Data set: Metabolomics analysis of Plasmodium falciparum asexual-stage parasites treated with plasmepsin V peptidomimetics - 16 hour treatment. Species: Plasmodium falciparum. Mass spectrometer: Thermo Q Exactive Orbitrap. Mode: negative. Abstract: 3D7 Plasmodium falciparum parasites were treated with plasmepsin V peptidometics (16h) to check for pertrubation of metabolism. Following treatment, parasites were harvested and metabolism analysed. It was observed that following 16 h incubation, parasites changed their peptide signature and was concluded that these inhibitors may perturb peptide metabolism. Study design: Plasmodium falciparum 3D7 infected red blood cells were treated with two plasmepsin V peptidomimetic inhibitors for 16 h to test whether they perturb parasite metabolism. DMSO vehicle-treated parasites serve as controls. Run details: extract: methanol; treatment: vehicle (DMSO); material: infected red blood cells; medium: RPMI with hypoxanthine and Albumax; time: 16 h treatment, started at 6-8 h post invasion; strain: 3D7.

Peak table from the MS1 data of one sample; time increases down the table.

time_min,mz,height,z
3.96,93.620,5.9e4,-
3.97,840.545,2.1e5,-
3.97,91.177,1.9e5,-
3.97,817.545,1.1e5,-
3.97,188.916,5.0e4,-
3.99,1010.519,1.5e5,-
3.99,348.888,1.5e5,-
3.99,227.166,6.4e4,-
4.00,849.608,2.7e5,-
4.00,188.968,1.4e5,-
4.00,188.906,1.0e5,-
4.00,334.919,8.0e4,-
4.00,851.526,6.2e4,-
4.00,1014.673,6.0e4,-
4.02,185.155,1.7e5,-
4.02,136.999,1.7e5,-
4.02,950.540,1.2e5,-
4.03,544.268,2.5e5,1
4.03,924.522,2.0e5,-
4.03,954.574,1.0e5,-
4.05,800.507,2.7e5,-
4.05,930.569,1.7e5,-
4.05,358.154,1.7e5,-
4.05,872.665,1.6e5,-
4.05,187.134,5.3e4,-
4.05,124.002,4.7e4,-
4.07,928.552,2.2e5,1
4.07,785.544,1.6e5,-
4.07,358.656,1.4e5,-
4.07,878.541,1.2e5,-
4.07,100.997,4.9e4,-
4.08,524.299,2.2e5,-
4.08,522.284,1.7e5,-
4.08,925.526,1.2e5,-
4.08,568.834,1.1e5,-
4.08,183.139,6.1e4,-
4.08,193.124,5.2e4,-
4.10,208.954,1.5e5,-
4.10,1008.505,1.3e5,-
4.10,122.952,1.3e5,-
4.10,387.157,5.9e4,-
4.10,122.985,5.3e4,-
4.11,188.909,1.6e5,-
4.11,269.130,9.5e4,-
4.11,233.103,9.4e4,-
4.11,169.087,5.8e4,-
4.13,871.662,2.8e5,-
4.13,791.597,2.1e5,-
4.13,254.103,1.9e5,-
4.13,268.083,1.5e5,-
4.13,90.953,1.2e5,-
4.13,280.265,6.0e4,-
4.13,633.602,5.8e4,-
4.13,405.766,4.9e4,-
4.14,579.815,1.8e5,-
4.14,371.126,1.5e5,-
4.14,672.631,1.5e5,-
4.14,91.177,1.3e5,-
4.14,359.161,9.5e4,-
4.16,726.538,1.1e5,-
4.16,368.884,1.1e5,-
4.16,228.977,6.5e4,-
4.16,313.119,5.4e4,-
4.16,171.067,5.1e4,-
4.17,327.136,1.6e5,-
4.17,599.321,1.5e5,-
4.17,824.504,1.0e5,-
4.17,272.907,5.9e4,-
4.19,845.646,1.2e5,-
4.19,90.953,1.1e5,-
4.19,335.133,1.0e5,-
4.20,819.632,6.2e4,-
4.20,622.613,5.5e4,-
4.22,612.390,2.1e5,1
4.22,736.539,1.8e5,-
4.22,442.864,1.1e5,-
4.22,906.473,9.4e4,-
4.22,632.798,9.2e4,-
4.23,342.140,1.0e5,-
4.23,665.781,9.1e4,-
4.25,344.133,5.7e4,-
4.25,227.166,5.7e4,-
4.25,188.916,5.3e4,-
4.25,235.170,4.5e4,-
4.27,616.471,1.0e5,-
4.27,1014.677,9.4e4,-
4.27,130.087,5.1e4,-
4.27,614.801,4.6e4,-
4.28,188.968,1.8e5,-
4.28,228.970,1.4e5,-
4.28,122.983,1.3e5,-
4.28,572.342,1.2e5,-
4.28,100.997,1.1e5,-
4.28,489.361,8.6e4,-
4.28,91.177,8.4e4,-
4.28,848.671,8.4e4,-
4.28,334.918,6.0e4,-
4.28,528.309,5.8e4,-
4.30,228.908,1.4e5,-
4.30,239.140,1.3e5,-
4.30,957.655,1.3e5,-
4.30,524.277,1.1e5,-
4.30,359.125,8.9e4,-
4.30,163.964,5.0e4,-
4.30,877.698,4.6e4,-
4.31,173.118,2.0e5,-
4.31,381.203,1.4e5,-
4.31,712.304,1.2e5,-
4.31,484.328,5.3e4,-
4.33,437.268,1.5e5,-
4.33,238.596,1.4e5,-
4.33,141.092,1.4e5,-
4.33,459.249,1.1e5,-
4.33,485.266,9.3e4,-
4.33,233.155,8.5e4,-
4.33,862.557,8.0e4,-
4.34,487.343,1.0e5,-
4.34,398.328,1.0e5,-
4.34,478.199,9.5e4,-
4.34,169.124,8.9e4,-
4.34,90.061,5.4e4,-
4.34,726.544,5.3e4,-
4.34,570.380,5.2e4,-
4.36,488.359,2.8e5,-
4.36,690.322,2.5e5,1
4.36,606.339,2.3e5,-
4.36,480.309,1.8e5,-
4.36,341.115,1.6e5,-
4.36,538.518,1.1e5,-
4.36,774.305,9.7e4,-
4.37,570.338,1.8e5,-
4.37,927.542,1.7e5,-
4.37,474.314,1.1e5,-
4.37,228.893,1.0e5,-
4.37,498.262,9.3e4,-
4.37,697.482,8.5e4,-
4.39,476.278,1.7e5,-
4.39,122.958,1.2e5,-
4.39,666.326,1.0e5,-
4.39,448.307,1.0e5,-
4.39,886.557,1.0e5,-
4.40,242.176,2.7e5,-
4.40,540.331,1.9e5,-
4.40,431.869,1.4e5,-
4.40,409.236,1.4e5,-
4.40,464.315,1.3e5,-
4.40,604.326,1.2e5,-
4.40,524.869,1.0e5,-
4.40,688.308,9.7e4,-
4.42,277.018,2.0e5,-
4.42,578.309,1.9e5,-
4.42,298.114,1.2e5,-
4.42,544.311,1.2e5,-
4.42,461.331,8.1e4,-
4.42,339.200,5.1e4,-
4.43,192.067,2.5e5,-
4.43,474.261,1.4e5,-
4.43,435.251,1.0e5,-
4.43,684.274,9.9e4,-
4.43,453.200,5.2e4,-
4.43,329.115,4.9e4,-
4.45,640.309,2.6e5,1
4.45,662.291,1.9e5,-
4.45,146.980,1.2e5,-
4.45,457.235,1.1e5,-
4.45,860.542,7.9e4,-
4.45,416.762,7.7e4,-
4.46,155.108,1.8e5,-
4.46,542.347,1.4e5,-
4.46,431.219,1.3e5,-
4.46,297.153,4.9e4,-
4.46,846.505,4.7e4,-
4.46,143.114,4.7e4,-
4.48,397.076,1.3e5,-
4.48,393.769,9.8e4,-
4.48,188.972,7.2e4,-
4.50,357.084,2.1e5,-
4.50,238.109,1.5e5,-
4.50,650.640,1.1e5,-
4.50,299.104,1.0e5,-
4.50,558.244,7.3e4,-
4.50,463.048,5.4e4,-
4.50,167.108,5.4e4,-
4.51,526.315,1.6e5,-
4.51,271.167,1.3e5,-
4.51,222.077,1.1e5,-
4.51,353.112,9.0e4,-
4.51,122.000,4.9e4,-
4.51,622.612,4.6e4,-
4.53,327.117,1.7e5,-
4.53,381.203,1.7e5,-
4.53,436.284,1.5e5,-
4.53,268.606,1.1e5,-
4.53,266.067,8.3e4,-
4.53,542.310,5.3e4,-
4.54,262.606,1.2e5,-
4.54,96.970,9.5e4,-
4.54,334.918,7.2e4,-
4.56,224.057,1.5e5,-
4.56,127.077,1.2e5,-
4.56,801.511,5.3e4,-
4.57,667.423,2.2e5,2
4.57,187.134,2.1e5,-
4.57,228.971,1.7e5,-
4.57,213.113,1.6e5,-
4.57,260.591,1.5e5,-
4.57,271.109,1.4e5,-
4.57,188.916,1.4e5,-
4.57,90.953,5.2e4,-
4.59,187.007,1.8e5,-
4.59,145.087,1.6e5,-
4.59,210.041,1.1e5,-
4.59,246.593,9.1e4,-
4.60,120.045,2.0e5,-
4.62,164.072,2.3e5,-
4.62,194.082,1.5e5,-
4.62,526.220,1.3e5,-
4.63,136.041,2.7e5,-
4.63,699.484,2.7e5,-
4.63,189.113,2.7e5,-
4.63,196.062,2.3e5,-
4.63,241.145,2.0e5,-
4.63,154.088,1.7e5,-
4.63,763.506,1.2e5,-
4.63,183.103,5.5e4,-
4.63,153.092,5.4e4,-
4.65,112.986,2.7e5,-
4.65,171.067,2.3e5,-
4.65,557.294,2.3e5,-
4.65,157.087,2.1e5,-
4.65,173.082,2.1e5,-
4.65,143.071,2.0e5,-
4.65,185.082,1.9e5,-
4.65,579.275,1.8e5,-
4.65,198.077,1.7e5,-
4.65,157.051,1.6e5,-
4.65,187.098,1.5e5,-
4.65,227.129,1.4e5,-
4.65,619.294,1.4e5,-
4.65,159.066,1.3e5,-
4.65,217.109,7.8e4,-
4.65,175.097,7.5e4,-
4.66,389.136,2.2e5,-
4.66,129.056,1.3e5,-
4.66,261.137,6.6e4,-
4.68,224.166,2.1e5,-
4.68,143.035,1.2e5,-
4.68,124.002,6.0e4,-
4.68,121.030,5.6e4,-
4.68,100.978,5.2e4,-
4.70,170.082,1.3e5,-
4.71,122.951,1.7e5,-
4.71,122.976,1.5e5,-
4.71,125.900,1.3e5,-
4.71,91.638,7.5e4,-
4.73,188.905,2.4e5,-
4.73,714.509,1.9e5,-
4.74,188.954,2.7e5,-
4.74,188.962,1.6e5,-
4.74,983.675,1.4e5,-
4.74,162.967,1.2e5,-
4.76,228.894,2.5e5,-
4.76,325.904,1.9e5,-
4.76,508.837,1.9e5,-
4.76,485.854,1.8e5,-
4.76,294.869,1.7e5,-
4.76,695.511,1.5e5,-
4.76,294.948,6.9e4,-
4.76,950.693,4.7e4,-
4.77,167.961,2.8e5,-
4.79,526.836,2.5e5,-
4.79,122.977,2.0e5,-
4.79,864.726,1.1e5,-
4.80,124.972,2.4e5,-
4.80,334.855,1.2e5,-
4.80,649.632,1.1e5,-
4.80,694.808,1.0e5,-
4.82,652.791,1.4e5,-
4.82,780.762,1.2e5,-
4.82,312.011,1.1e5,-
4.82,380.890,1.1e5,-
4.82,157.051,6.4e4,-
4.82,765.576,5.3e4,-
4.83,886.729,1.3e5,-
4.83,250.036,9.8e4,-
4.85,168.962,1.9e5,-
4.85,719.764,1.3e5,-
4.85,749.764,1.2e5,-
4.85,179.059,8.3e4,-
4.87,169.098,2.1e5,-
4.87,420.877,1.8e5,-
4.87,764.516,1.2e5,-
4.87,274.926,1.1e5,-
4.87,268.117,1.1e5,-
4.87,506.793,7.0e4,-
4.88,359.125,1.8e5,-
4.88,686.282,1.2e5,-
4.88,547.828,1.2e5,-
4.90,931.699,1.1e5,-
4.90,270.929,4.9e4,-
4.91,180.067,4.5e4,-
4.93,163.994,4.7e4,-
4.94,473.860,1.9e5,-
4.94,142.982,1.1e5,-
4.94,390.379,5.5e4,-
4.96,526.830,2.8e5,-
4.96,186.972,2.3e5,-
4.96,261.918,1.0e5,-
4.96,683.442,1.0e5,-
4.97,188.907,2.8e5,-
4.97,122.951,2.0e5,-
4.97,621.816,1.8e5,-
4.97,188.962,1.7e5,-
4.97,524.869,1.5e5,-
4.97,100.973,1.5e5,-
4.97,580.314,1.2e5,-
4.97,486.855,5.7e4,-
4.99,610.826,1.6e5,-
4.99,122.977,1.6e5,-
4.99,614.802,1.5e5,-
4.99,652.790,1.2e5,-
4.99,560.317,1.1e5,-
4.99,745.558,9.7e4,-
4.99,779.580,5.5e4,-
5.01,295.406,2.7e5,-
5.01,314.919,2.5e5,-
5.01,123.902,2.0e5,-
5.01,633.299,5.9e4,-
5.01,192.067,5.3e4,-
5.02,557.842,1.1e5,-
5.02,760.755,9.6e4,-
5.02,584.358,6.2e4,-
5.02,237.125,5.1e4,-
5.04,188.916,1.9e5,-
5.04,294.877,1.3e5,-
5.04,441.891,9.0e4,-
5.04,334.963,7.6e4,-
5.05,145.979,2.3e5,-
5.05,826.731,1.6e5,-
5.05,377.983,4.9e4,-
5.05,143.035,4.8e4,-
5.07,379.890,1.6e5,-
5.07,353.049,1.5e5,-
5.08,188.912,2.3e5,-
5.08,228.895,2.1e5,-
5.08,122.958,2.1e5,-
5.08,537.833,2.0e5,-
5.08,294.869,1.8e5,-
5.08,100.978,1.4e5,-
5.08,652.818,1.3e5,-
5.08,122.954,1.3e5,-
5.08,122.960,1.1e5,-
5.10,311.169,1.0e5,-
5.12,767.416,1.5e5,-
5.12,357.908,1.1e5,-
5.13,116.929,2.1e5,-
5.13,674.800,1.6e5,-
5.13,652.791,1.5e5,-
5.13,745.561,1.3e5,-
5.13,269.928,1.1e5,-
5.13,290.030,5.2e4,-
5.15,228.887,1.7e5,-
5.15,273.925,1.5e5,-
5.15,100.997,1.2e5,-
5.15,743.545,1.0e5,-
5.15,548.827,1.0e5,-
5.15,580.815,5.5e4,-
5.16,101.989,2.0e5,-
5.16,141.982,1.5e5,-
5.16,613.300,1.4e5,-
5.16,886.727,5.7e4,-
5.16,705.800,5.7e4,-
5.16,170.997,4.6e4,-
5.18,122.978,1.7e5,-
5.18,666.283,1.4e5,-
5.18,736.798,1.1e5,-
5.18,100.993,9.7e4,-
5.18,719.264,6.1e4,-
5.19,557.843,1.4e5,-
5.19,380.891,5.8e4,-
5.19,158.989,5.2e4,-
5.21,100.002,1.1e5,-
5.22,91.639,1.2e5,-
5.22,800.507,1.1e5,-
5.22,864.730,1.0e5,-
5.22,250.037,9.3e4,-
5.24,442.864,2.2e5,-
5.24,752.558,1.1e5,-
5.24,486.854,1.0e5,-
5.24,957.658,5.9e4,-
5.24,513.330,5.9e4,-
5.26,683.441,1.8e5,-
5.26,515.851,1.6e5,-
5.27,146.980,1.5e5,-
5.27,1116.642,1.0e5,-
5.30,736.799,9.8e4,-
5.30,822.583,9.8e4,-
5.30,825.228,9.8e4,-
5.32,866.718,9.4e4,-
5.32,739.262,4.8e4,-
